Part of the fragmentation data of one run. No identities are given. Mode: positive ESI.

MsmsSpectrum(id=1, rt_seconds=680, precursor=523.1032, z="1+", msms=[(62.979,16),(84.045,86),(112.095,12),(126.022,15),(146.937,15),(148.060,100),(215.220,58),(246.123,15),(273.074,53),(489.781,18)])

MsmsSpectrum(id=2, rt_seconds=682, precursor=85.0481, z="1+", msms=[(55.940,8),(56.050,18),(57.047,23),(57.054,74),(59.959,9),(60.062,13),(60.967,10),(62.963,10),(69.894,14),(82.033,9),(82.954,9),(85.048,100)])

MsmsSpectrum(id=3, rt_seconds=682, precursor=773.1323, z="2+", msms=[(51.403,41),(61.231,44),(62.096,49),(62.219,51),(63.531,41),(69.893,47),(78.357,42),(84.687,53),(86.160,41),(133.998,40),(251.035,45),(462.180,44),(629.073,42),(1109.980,38),(1245.057,37),(1293.481,100),(1306.628,46),(1471.335,48)])

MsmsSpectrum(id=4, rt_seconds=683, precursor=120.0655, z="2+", msms=[(55.104,6),(56.050,100),(61.228,12),(61.231,10),(62.093,8),(62.221,8),(62.296,7),(62.706,10),(63.810,10),(69.894,7),(74.061,90),(77.562,7),(78.357,12),(84.686,9),(84.691,6),(88.457,10),(102.055,14),(133.994,9)])

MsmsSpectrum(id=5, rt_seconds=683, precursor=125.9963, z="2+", msms=[(58.803,5),(60.448,5),(61.231,6),(62.162,6),(62.219,5),(62.705,4),(62.708,5),(62.731,6),(63.810,6),(65.525,4),(69.894,6),(78.325,5),(78.358,7),(84.688,7),(88.459,7),(94.652,4),(108.012,100),(133.993,4)])

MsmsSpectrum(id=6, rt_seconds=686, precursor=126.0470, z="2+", msms=[(56.052,5),(59.301,6),(59.553,5),(60.705,6),(60.968,5),(62.097,7),(62.162,6),(62.219,6),(63.392,5),(74.608,5),(78.360,6),(84.687,5),(88.458,7),(98.028,5),(100.647,7),(108.012,100),(133.927,5),(134.003,5)])

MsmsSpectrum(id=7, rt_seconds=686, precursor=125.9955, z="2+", msms=[(58.065,5),(59.301,5),(60.838,5),(61.893,5),(62.218,5),(62.222,5),(62.711,5),(63.391,6),(64.092,5),(69.895,5),(71.436,5),(78.330,6),(78.361,8),(84.685,6),(97.501,5),(108.012,100),(108.996,6),(115.539,6)])

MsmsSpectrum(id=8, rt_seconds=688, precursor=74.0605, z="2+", msms=[(54.361,3),(56.050,100),(57.034,24),(58.311,4),(60.707,4),(60.836,7),(61.627,8),(62.220,3),(62.705,6),(63.392,5),(63.530,3),(69.896,3),(69.921,4),(74.061,62),(78.358,6),(84.521,3),(84.689,5),(88.461,6)])

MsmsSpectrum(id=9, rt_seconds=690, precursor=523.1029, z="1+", msms=[(69.893,10),(84.045,30),(89.861,7),(105.949,7),(126.867,8),(133.998,15),(148.060,28),(152.138,7),(210.086,100),(273.075,15),(302.933,18),(309.916,8),(502.386,10)])

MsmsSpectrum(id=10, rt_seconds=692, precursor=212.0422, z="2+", msms=[(61.362,9),(63.392,7),(67.768,6),(84.688,6),(87.056,7),(88.460,6),(90.055,100),(100.648,6),(114.066,72),(115.538,6),(122.995,15),(123.979,29),(133.996,7),(157.260,6),(187.153,6),(194.033,10),(195.016,17),(212.043,67)])

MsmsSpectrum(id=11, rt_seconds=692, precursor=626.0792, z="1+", msms=[(59.051,52),(69.896,52),(126.021,100),(133.996,41),(181.883,43),(251.038,45),(295.852,49),(406.443,45),(462.193,60)])

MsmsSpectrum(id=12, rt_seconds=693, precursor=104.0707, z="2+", msms=[(58.006,43),(58.066,100),(58.310,53),(59.428,61),(60.446,44),(61.230,52),(62.094,50),(62.161,52),(62.229,47),(62.930,65),(64.802,58),(67.767,50),(69.895,60),(78.358,89),(84.690,46),(88.457,50),(100.649,45),(115.538,63)])

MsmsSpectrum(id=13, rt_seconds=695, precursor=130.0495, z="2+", msms=[(56.050,10),(58.432,2),(59.052,2),(61.493,2),(61.626,2),(62.097,2),(63.671,2),(64.233,2),(64.516,2),(66.114,2),(78.326,2),(78.358,3),(83.370,2),(84.045,100),(84.688,3),(88.456,2),(100.647,2),(130.050,6)])

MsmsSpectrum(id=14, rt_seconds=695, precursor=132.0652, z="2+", msms=[(56.751,2),(58.066,7),(58.803,2),(62.219,3),(62.730,3),(63.255,3),(66.707,2),(68.050,68),(69.868,2),(69.895,3),(78.357,2),(84.687,3),(86.060,100),(88.459,2),(89.904,2),(90.056,4),(132.065,20),(133.994,2)])

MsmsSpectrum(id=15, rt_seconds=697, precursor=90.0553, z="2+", msms=[(56.169,31),(58.678,28),(61.098,30),(62.219,37),(65.074,29),(69.388,26),(69.893,36),(72.081,27),(72.430,25),(74.766,23),(78.355,47),(82.617,24),(84.687,40),(88.459,43),(90.055,100),(100.643,41),(105.855,28),(107.389,24)])

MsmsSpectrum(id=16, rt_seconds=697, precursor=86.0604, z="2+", msms=[(55.937,3),(58.066,33),(59.365,2),(62.220,2),(62.730,2),(64.946,2),(65.527,2),(68.050,100),(69.895,2),(78.356,2),(78.361,2),(82.955,2),(86.061,44),(88.167,2),(88.458,2),(91.610,2),(100.481,2),(100.647,2)])

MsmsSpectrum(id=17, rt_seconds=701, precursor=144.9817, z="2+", msms=[(59.554,13),(59.807,13),(59.934,12),(60.706,15),(61.493,15),(61.894,19),(62.221,14),(62.930,100),(64.946,14),(66.558,12),(69.894,17),(78.358,18),(84.686,15),(84.691,14),(88.458,12),(121.948,13),(121.966,93),(157.263,13)])

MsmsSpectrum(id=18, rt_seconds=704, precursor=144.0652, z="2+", msms=[(55.019,40),(59.052,10),(60.448,9),(61.228,6),(62.221,8),(63.115,7),(65.525,7),(69.895,8),(70.066,17),(78.357,8),(84.519,6),(84.690,12),(84.740,6),(88.460,10),(98.060,100),(115.536,7),(133.998,10),(144.066,18)])

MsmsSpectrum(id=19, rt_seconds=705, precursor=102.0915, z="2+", msms=[(56.050,32),(56.634,5),(58.066,100),(59.074,77),(59.427,6),(60.124,5),(62.221,6),(62.298,5),(62.704,5),(63.532,5),(64.375,6),(66.708,6),(78.356,5),(78.361,6),(84.045,7),(84.690,7),(88.460,7),(102.092,83)])

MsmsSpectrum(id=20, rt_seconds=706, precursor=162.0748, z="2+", msms=[(57.034,10),(58.066,11),(59.074,6),(60.081,100),(85.029,34),(98.060,2),(102.092,30),(103.039,72)])

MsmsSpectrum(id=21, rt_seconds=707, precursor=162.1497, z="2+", msms=[(57.034,8),(58.066,11),(59.074,7),(60.081,100),(85.029,35),(102.092,27),(103.039,65)])

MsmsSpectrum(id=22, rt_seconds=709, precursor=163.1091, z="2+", msms=[(57.034,10),(58.037,9),(58.066,10),(59.069,10),(59.074,7),(60.081,100),(60.836,5),(61.085,73),(61.761,5),(69.897,7),(78.360,7),(85.029,20),(86.032,39),(88.460,6),(102.092,14),(103.039,54),(103.095,29),(104.043,60)])

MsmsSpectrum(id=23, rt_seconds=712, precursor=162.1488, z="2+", msms=[(56.052,3),(57.034,8),(58.066,7),(59.074,4),(59.935,4),(60.081,100),(62.098,4),(62.219,5),(62.567,4),(69.893,4),(78.358,7),(84.685,4),(85.029,27),(88.460,4),(89.785,3),(100.649,4),(102.092,24),(103.039,65)])

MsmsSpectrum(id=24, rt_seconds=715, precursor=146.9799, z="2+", msms=[(58.458,37),(62.220,40),(62.752,38),(62.978,43),(64.928,97),(76.688,31),(77.243,34),(78.358,49),(83.371,35),(84.045,57),(84.687,42),(88.461,50),(88.856,30),(103.142,31),(121.955,32),(123.965,100),(133.998,41),(165.020,33)])

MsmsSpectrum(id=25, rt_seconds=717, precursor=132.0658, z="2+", msms=[(55.823,1),(58.065,2),(58.188,1),(59.301,2),(60.968,2),(61.494,1),(61.893,2),(62.163,1),(62.220,2),(63.392,2),(64.517,1),(78.358,3),(84.688,2),(86.071,2),(87.056,4),(88.460,2),(90.055,100),(114.066,3)])

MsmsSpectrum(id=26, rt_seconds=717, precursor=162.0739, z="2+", msms=[(57.034,10),(58.066,12),(59.074,6),(59.302,4),(60.081,100),(60.447,4),(61.098,4),(62.219,3),(64.092,4),(69.896,4),(78.360,5),(78.951,3),(84.691,4),(85.029,32),(88.464,3),(100.650,4),(102.092,27),(103.039,60)])

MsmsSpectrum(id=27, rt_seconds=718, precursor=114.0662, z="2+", msms=[(59.052,5),(60.446,7),(61.761,5),(62.097,4),(62.218,4),(63.117,5),(64.660,4),(65.233,4),(69.895,6),(72.045,4),(78.330,4),(78.358,7),(84.686,6),(86.072,12),(88.458,4),(91.268,4),(95.929,4),(114.066,100)])

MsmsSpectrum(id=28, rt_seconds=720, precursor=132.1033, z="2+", msms=[(56.869,1),(61.228,1),(62.162,2),(62.219,3),(62.432,2),(63.810,2),(64.093,1),(64.801,1),(68.696,1),(78.356,1),(78.360,2),(84.689,2),(87.055,5),(88.457,2),(88.462,2),(89.785,1),(90.055,100),(114.066,2)])

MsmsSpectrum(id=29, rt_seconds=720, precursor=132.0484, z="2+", msms=[(50.377,1),(58.432,1),(59.050,1),(61.493,1),(61.496,1),(62.220,3),(64.445,1),(64.517,2),(69.893,2),(78.358,1),(82.130,1),(84.690,1),(87.056,5),(88.455,1),(90.055,100),(92.416,1),(114.067,3),(133.994,2)])

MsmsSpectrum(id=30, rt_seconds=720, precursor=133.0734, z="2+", msms=[(63.254,1),(69.894,1),(84.688,1),(87.056,3),(88.053,1),(88.059,5),(88.459,1),(90.055,58),(91.059,100),(115.071,3),(116.054,2)])

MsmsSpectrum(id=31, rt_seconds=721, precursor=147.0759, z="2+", msms=[(56.050,8),(60.578,8),(61.493,7),(62.219,8),(62.703,6),(62.978,6),(63.392,8),(63.810,6),(64.928,6),(78.360,10),(84.045,100),(84.688,10),(88.462,11),(91.205,6),(92.170,6),(100.645,5),(130.050,33),(157.263,7)])

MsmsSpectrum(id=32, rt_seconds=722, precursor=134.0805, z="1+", msms=[(60.063,5),(60.966,4),(63.969,4),(69.897,4),(69.920,4),(91.059,14),(92.060,100),(108.049,4),(124.892,4),(126.152,5),(134.081,51)])

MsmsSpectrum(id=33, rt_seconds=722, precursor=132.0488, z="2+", msms=[(59.933,2),(60.062,2),(61.230,3),(61.626,2),(62.220,2),(63.530,2),(69.896,2),(69.922,1),(78.358,3),(84.688,2),(86.379,1),(87.056,5),(87.270,2),(88.461,2),(90.055,100),(114.066,3),(115.051,2),(134.000,2)])

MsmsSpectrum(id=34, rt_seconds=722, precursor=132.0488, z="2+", msms=[(57.822,1),(60.446,3),(60.578,2),(61.231,2),(62.163,2),(62.219,2),(65.525,1),(78.362,2),(82.129,2),(84.685,1),(84.690,1),(86.731,1),(87.056,6),(88.461,2),(90.055,100),(114.066,3),(115.050,2),(133.997,1)])

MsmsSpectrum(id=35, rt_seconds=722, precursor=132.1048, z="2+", msms=[(87.056,6),(90.055,100),(114.066,3),(115.050,1)])

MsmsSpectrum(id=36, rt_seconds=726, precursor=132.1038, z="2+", msms=[(61.229,2),(61.495,2),(62.220,2),(62.842,2),(62.979,1),(63.811,2),(69.895,2),(78.360,3),(82.335,2),(83.162,2),(84.690,2),(86.600,1),(87.056,5),(88.461,2),(90.055,100),(100.648,2),(114.066,2),(115.538,2)])

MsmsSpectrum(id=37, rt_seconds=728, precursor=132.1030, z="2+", msms=[(59.426,1),(60.447,3),(60.912,1),(62.221,2),(63.115,2),(64.802,2),(69.012,2),(69.869,1),(69.891,1),(69.895,2),(78.328,2),(79.531,1),(84.688,2),(86.157,1),(87.056,5),(90.055,100),(104.609,1),(114.067,3)])

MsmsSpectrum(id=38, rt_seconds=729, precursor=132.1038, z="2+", msms=[(60.318,2),(62.220,2),(62.730,2),(63.253,2),(69.895,2),(75.979,2),(78.327,2),(78.357,3),(78.388,2),(84.690,2),(87.055,3),(87.080,2),(88.387,2),(88.460,2),(90.055,100),(114.066,3),(115.050,2),(115.538,2)])

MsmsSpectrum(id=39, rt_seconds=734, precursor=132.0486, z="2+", msms=[(58.926,3),(61.229,2),(61.894,2),(62.220,2),(66.558,2),(67.161,2),(69.869,2),(69.895,2),(78.360,3),(84.689,3),(87.056,5),(88.461,2),(88.856,2),(90.055,100),(92.325,2),(94.650,2),(114.066,3),(133.997,2)])

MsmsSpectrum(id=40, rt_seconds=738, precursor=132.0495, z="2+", msms=[(56.986,1),(58.310,2),(59.680,2),(60.448,2),(62.218,3),(64.804,2),(67.922,2),(78.357,4),(83.375,2),(84.684,2),(87.056,6),(88.457,3),(90.055,100),(93.030,2),(100.646,2),(114.067,3),(115.536,2),(133.995,2)])

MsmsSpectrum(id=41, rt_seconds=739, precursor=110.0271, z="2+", msms=[(56.050,40),(59.176,7),(61.494,6),(61.626,7),(62.218,10),(62.840,6),(63.392,7),(64.516,6),(69.893,7),(78.357,9),(78.362,7),(79.924,7),(83.061,100),(84.684,7),(92.017,61),(93.045,54),(110.027,40),(115.539,7)])

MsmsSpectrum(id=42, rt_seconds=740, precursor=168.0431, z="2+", msms=[(58.803,8),(59.049,10),(59.301,10),(60.061,10),(62.218,11),(63.810,10),(64.091,8),(69.898,8),(78.359,14),(84.689,8),(85.938,7),(88.461,13),(108.012,8),(126.022,48),(146.382,8),(151.017,12),(157.261,7),(168.044,100)])

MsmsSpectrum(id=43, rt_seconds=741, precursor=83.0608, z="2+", msms=[(54.034,4),(56.050,80),(57.702,2),(60.318,2),(60.969,2),(61.230,4),(62.217,3),(62.299,2),(62.842,3),(63.115,3),(64.802,2),(68.075,2),(69.895,4),(78.362,2),(83.061,100),(84.683,2),(88.459,3),(100.649,2)])

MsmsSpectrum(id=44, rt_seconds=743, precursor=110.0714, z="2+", msms=[(56.050,41),(61.230,5),(62.218,4),(62.705,5),(63.810,4),(69.893,6),(72.612,4),(78.358,7),(81.045,11),(82.053,8),(83.061,100),(84.059,3),(84.688,6),(88.461,6),(92.017,27),(93.045,57),(110.072,87)])

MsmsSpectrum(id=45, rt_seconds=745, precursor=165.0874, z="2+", msms=[(60.057,5),(62.220,6),(62.729,4),(63.253,4),(63.811,5),(69.893,5),(78.357,6),(84.687,5),(88.060,6),(88.459,5),(89.068,21),(100.056,12),(100.646,4),(102.072,6),(115.537,5),(118.079,100),(133.996,6),(165.088,24)])

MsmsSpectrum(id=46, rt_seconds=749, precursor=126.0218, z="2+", msms=[(59.426,66),(60.448,56),(61.758,63),(61.761,62),(62.220,56),(62.731,58),(63.116,54),(63.253,66),(63.392,62),(64.802,56),(69.894,66),(75.232,57),(78.357,83),(84.688,83),(88.461,60),(93.315,57),(108.012,92),(126.022,100)])

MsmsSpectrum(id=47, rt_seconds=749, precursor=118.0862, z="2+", msms=[(54.361,5),(60.057,11),(60.577,5),(60.708,5),(62.220,8),(69.034,34),(69.893,4),(73.965,5),(78.359,7),(82.066,7),(84.685,7),(87.045,100),(89.068,15),(100.056,6),(100.076,40),(100.647,6),(115.542,5),(133.995,4)])

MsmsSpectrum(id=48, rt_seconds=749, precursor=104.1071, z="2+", msms=[(57.824,5),(58.066,10),(58.803,5),(59.300,6),(59.303,6),(60.081,61),(62.099,6),(62.219,10),(62.930,14),(63.256,7),(63.809,6),(69.870,7),(78.360,10),(82.369,5),(84.686,10),(88.459,8),(100.650,6),(104.107,100)])

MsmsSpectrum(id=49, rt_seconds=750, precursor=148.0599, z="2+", msms=[(56.050,17),(56.987,5),(59.051,5),(60.448,6),(60.577,5),(61.892,5),(62.164,5),(62.977,5),(63.116,5),(65.234,5),(69.897,5),(77.996,4),(78.361,9),(84.045,100),(84.689,6),(100.648,5),(102.055,19),(130.050,9)])

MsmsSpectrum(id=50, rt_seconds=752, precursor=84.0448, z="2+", msms=[(54.730,4),(56.050,88),(58.844,4),(59.998,4),(60.578,4),(61.230,6),(62.219,6),(62.704,5),(62.708,5),(62.731,5),(62.977,4),(63.811,6),(69.896,4),(78.327,6),(78.359,7),(78.922,4),(84.045,100),(100.647,5)])

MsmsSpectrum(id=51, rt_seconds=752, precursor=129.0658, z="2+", msms=[(56.050,11),(56.751,5),(59.871,7),(60.448,6),(60.705,7),(60.708,7),(60.837,8),(61.626,8),(62.707,6),(63.392,6),(63.531,5),(66.706,6),(78.359,10),(83.061,100),(85.286,7),(88.462,9),(100.646,8),(129.066,15)])

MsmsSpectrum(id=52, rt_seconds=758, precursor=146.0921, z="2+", msms=[(58.066,2),(59.679,2),(60.056,4),(60.081,59),(60.447,2),(62.098,2),(62.297,4),(62.569,3),(69.893,2),(78.358,4),(84.691,2),(86.060,12),(87.045,100),(88.460,3),(88.858,2),(100.647,3),(133.998,2),(146.092,8)])

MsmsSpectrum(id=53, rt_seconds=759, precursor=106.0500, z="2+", msms=[(58.310,1),(59.052,2),(59.679,2),(60.045,100),(60.449,1),(62.096,1),(62.161,1),(62.219,2),(64.803,2),(64.928,3),(66.856,1),(66.859,1),(78.359,2),(84.683,1),(84.688,2),(88.040,9),(88.462,2),(106.050,2)])

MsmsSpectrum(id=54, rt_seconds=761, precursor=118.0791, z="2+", msms=[(55.030,13),(59.807,11),(60.057,40),(62.220,16),(66.560,11),(67.160,13),(72.056,19),(78.357,14),(78.362,12),(84.689,18),(87.044,33),(87.053,13),(88.461,17),(89.068,100),(100.056,57),(115.542,12),(118.079,99),(133.997,14)])

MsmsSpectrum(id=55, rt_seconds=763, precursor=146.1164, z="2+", msms=[(56.050,3),(59.680,4),(60.056,29),(60.081,14),(62.220,5),(62.705,3),(67.922,3),(69.034,14),(78.359,5),(83.061,4),(86.061,76),(87.045,100),(88.460,4),(104.071,15),(111.056,7),(128.082,13),(129.066,4),(146.117,9)])

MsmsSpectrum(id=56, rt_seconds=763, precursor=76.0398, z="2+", msms=[(50.084,10),(51.507,11),(59.425,15),(59.428,16),(60.448,14),(61.230,21),(62.222,14),(63.116,17),(64.803,12),(65.818,14),(66.260,13),(76.040,100),(78.358,16),(81.418,13),(84.690,21),(88.460,18)])

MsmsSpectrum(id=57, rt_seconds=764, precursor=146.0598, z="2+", msms=[(56.050,3),(60.056,32),(60.081,6),(61.229,4),(61.232,3),(62.218,3),(69.034,16),(78.359,4),(83.061,4),(84.687,4),(86.061,86),(87.045,100),(88.398,3),(88.459,4),(104.071,15),(111.055,10),(128.082,11),(129.066,4)])

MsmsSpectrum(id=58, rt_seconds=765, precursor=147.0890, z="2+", msms=[(60.056,31),(61.053,9),(61.060,9),(62.163,7),(62.220,8),(69.034,9),(70.037,22),(78.358,11),(84.045,15),(86.061,40),(87.044,63),(87.064,84),(88.048,100),(104.071,10),(105.074,13),(112.059,12),(129.085,13),(130.050,8)])

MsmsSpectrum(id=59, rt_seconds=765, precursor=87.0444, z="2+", msms=[(56.054,11),(56.400,11),(58.556,12),(58.596,10),(61.962,11),(62.220,12),(62.296,17),(62.568,17),(63.255,12),(65.091,14),(65.825,10),(66.800,10),(69.897,20),(70.037,13),(78.362,18),(87.045,100),(91.201,12)])

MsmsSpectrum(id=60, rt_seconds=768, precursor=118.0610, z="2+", msms=[(55.030,25),(58.309,2),(59.935,2),(61.495,3),(61.626,2),(63.670,2),(69.894,3),(72.056,100),(73.040,30),(76.040,76),(78.357,3),(88.461,3),(89.068,4),(100.647,2),(101.035,34),(115.543,2),(118.061,43),(133.999,2)])

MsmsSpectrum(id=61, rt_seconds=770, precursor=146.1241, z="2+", msms=[(56.050,5),(60.056,31),(62.219,5),(62.568,7),(63.809,4),(64.515,4),(69.034,19),(69.894,5),(78.358,6),(84.687,7),(86.061,94),(87.044,100),(88.458,5),(104.071,16),(111.056,10),(128.082,14),(129.066,5),(152.568,4)])

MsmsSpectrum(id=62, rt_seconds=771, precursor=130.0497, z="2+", msms=[(56.050,13),(57.945,3),(59.052,5),(62.162,4),(62.222,4),(62.978,4),(63.114,3),(63.462,4),(63.532,4),(64.803,4),(78.357,4),(78.361,4),(84.045,100),(84.687,4),(85.029,6),(88.457,3),(130.050,10),(134.002,4)])

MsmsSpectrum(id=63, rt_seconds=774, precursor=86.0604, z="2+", msms=[(58.433,2),(60.318,2),(60.707,3),(61.494,3),(61.760,2),(62.095,3),(62.570,3),(62.728,2),(68.050,4),(69.034,15),(78.326,3),(78.358,4),(86.061,100),(88.457,2)])

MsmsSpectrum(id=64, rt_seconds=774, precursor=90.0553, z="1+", msms=[(50.986,68),(53.554,62),(59.176,66),(59.301,83),(60.447,73),(60.836,68),(60.839,67),(61.098,99),(62.096,60),(62.220,100),(63.387,58),(64.094,63),(67.615,67),(69.869,72),(69.894,94),(78.328,73),(78.357,70),(84.686,75)])

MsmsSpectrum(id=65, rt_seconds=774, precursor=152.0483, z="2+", msms=[(59.049,71),(59.681,15),(60.447,16),(60.836,21),(61.099,15),(61.229,17),(62.221,19),(62.297,16),(62.840,14),(68.075,22),(78.361,21),(86.072,32),(87.080,100),(88.462,19),(100.650,18),(119.069,17),(133.999,16),(152.049,36)])

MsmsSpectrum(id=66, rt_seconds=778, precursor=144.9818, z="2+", msms=[(60.706,14),(61.363,17),(61.495,13),(62.217,15),(62.729,13),(62.841,16),(62.930,95),(64.234,14),(64.517,17),(69.868,13),(69.895,15),(78.329,19),(78.361,15),(84.685,19),(87.493,14),(88.459,15),(121.966,100),(133.999,14)])

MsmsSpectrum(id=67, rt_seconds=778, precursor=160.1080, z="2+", msms=[(53.039,2),(55.055,74),(58.066,6),(59.050,23),(59.074,2),(60.056,1),(60.081,100),(63.393,1),(78.359,2),(83.050,16),(100.076,2),(101.060,76),(160.108,7)])

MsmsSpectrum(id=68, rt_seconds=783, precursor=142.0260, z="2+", msms=[(60.254,57),(60.706,69),(62.100,64),(62.219,100),(62.709,61),(62.730,68),(63.254,69),(63.811,62),(78.357,92),(83.792,64),(84.685,76),(84.690,59),(85.070,65),(94.301,56),(100.649,63),(115.539,71),(115.954,59),(133.996,81)])

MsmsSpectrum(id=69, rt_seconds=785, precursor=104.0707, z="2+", msms=[(58.066,3),(59.679,2),(60.082,2),(62.218,2),(62.221,2),(62.930,4),(64.803,2),(68.050,3),(69.034,64),(69.895,3),(78.360,3),(84.688,2),(86.061,28),(87.045,100),(88.461,2),(89.206,2),(100.650,2),(104.071,3)])

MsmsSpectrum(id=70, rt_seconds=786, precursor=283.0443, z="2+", msms=[(56.169,16),(58.406,14),(62.163,23),(62.218,14),(62.433,19),(63.812,20),(64.090,15),(78.358,28),(84.688,25),(88.460,23),(89.322,16),(97.248,15),(115.536,16),(133.996,17),(142.026,65),(152.090,15),(212.591,100),(226.450,16)])

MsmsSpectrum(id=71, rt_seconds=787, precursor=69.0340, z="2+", msms=[(51.477,1),(53.003,4),(56.168,3),(59.302,2),(61.229,1),(62.162,2),(62.221,2),(63.811,2),(64.092,2),(64.519,2),(69.034,100),(78.357,2),(78.391,1),(84.689,2),(88.461,2),(89.320,2),(89.914,1)])

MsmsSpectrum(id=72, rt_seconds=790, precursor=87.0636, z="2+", msms=[(52.223,5),(56.134,6),(59.680,5),(60.837,6),(62.221,9),(62.705,5),(62.731,6),(65.524,6),(69.034,18),(69.053,6),(69.893,5),(69.922,5),(70.037,100),(71.182,5),(72.268,5),(78.360,8),(82.745,6),(84.691,6)])

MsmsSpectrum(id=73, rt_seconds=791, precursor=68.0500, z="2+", msms=[(59.301,1),(61.628,1),(62.221,1),(63.810,1),(64.517,1),(68.050,100),(69.892,1),(78.358,1),(84.690,1)])

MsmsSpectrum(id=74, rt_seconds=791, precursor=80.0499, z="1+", msms=[(59.302,36),(60.254,37),(62.097,42),(62.220,52),(63.810,49),(64.090,35),(65.656,33),(67.613,33),(69.897,36),(78.362,50),(80.050,100)])

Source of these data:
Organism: Mus musculus
Instrument: Thermo Q Exactive Orbitrap
Preparation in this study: Retinas extracted in 80% methanol with isotope-labelled amino acid standards, bead homogenized, dried, reconstituted in water. Z-HILIC/pHILIC column, pH 9 gradient, Q Exactive Orbitrap with polarity switching.
Strain: C57BL/6J
Treatment: L-serine
Material: retina
Dose: 0.6 ug/g body weight
Time: postnatal day 17
Health: oxygen-induced retinopathy
Title: Exogenous L-serine supply protects against retinopathy of prematurity in a murine model
Accession: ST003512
